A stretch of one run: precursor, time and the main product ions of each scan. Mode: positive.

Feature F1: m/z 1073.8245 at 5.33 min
S, over 25%: 723.543,1073.828
M, 5 to 25%: 540.472,664.470
W, up to 5%: 643.337,665.470,724.538

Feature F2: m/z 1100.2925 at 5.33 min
S, over 25%: 723.555,724.537,1100.309
M, 5 to 25%: 664.446,664.475,717.463,723.528,724.598,822.499,822.537
W, up to 5%: 540.476

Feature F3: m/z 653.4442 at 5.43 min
S, over 25%: 653.451
M, 5 to 25%: 119.085
W, up to 5%: 59.065,133.084,235.195

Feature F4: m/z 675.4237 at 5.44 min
S, over 25%: 184.072,675.425
W, up to 5%: 125.004,474.485,617.170,617.200

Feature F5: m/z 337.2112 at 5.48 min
S, over 25%: 59.062,337.215

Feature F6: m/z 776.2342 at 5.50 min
S, over 25%: 355.069,371.102,776.237
M, 5 to 25%: 281.051,341.018,429.088,445.118,503.109,741.197
W, up to 5%: 223.063,266.999,297.084,389.114,519.142

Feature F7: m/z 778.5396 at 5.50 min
S, over 25%: 778.538
M, 5 to 25%: 184.072,281.052,341.017,355.070,356.072,357.067,371.103,372.102,373.099,431.087,447.120,505.107,743.198

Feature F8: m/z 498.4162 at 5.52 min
S, over 25%: 165.089,193.086,463.381,498.419
M, 5 to 25%: 211.096,372.982
W, up to 5%: 137.097,183.101,449.399,463.427,481.409

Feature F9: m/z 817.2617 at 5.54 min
S, over 25%: 817.256
M, 5 to 25%: 59.062,219.173,730.547
W, up to 5%: 179.106,184.073,470.213,490.307,730.516,744.489,800.510,800.572

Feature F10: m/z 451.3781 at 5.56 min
S, over 25%: 451.380
M, 5 to 25%: 59.063,71.087,151.073,165.090,177.090,219.137,265.176,293.212,307.218,321.246,373.310,391.328,409.334

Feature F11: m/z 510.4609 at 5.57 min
S, over 25%: 510.467
M, 5 to 25%: 59.063,469.343
W, up to 5%: 240.124,263.253,469.321,475.426,493.442,493.465

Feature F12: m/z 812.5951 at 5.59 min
S, over 25%: 754.542,812.597
M, 5 to 25%: 184.073,794.610
W, up to 5%: 752.517

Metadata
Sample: run type: pooled QC
Study: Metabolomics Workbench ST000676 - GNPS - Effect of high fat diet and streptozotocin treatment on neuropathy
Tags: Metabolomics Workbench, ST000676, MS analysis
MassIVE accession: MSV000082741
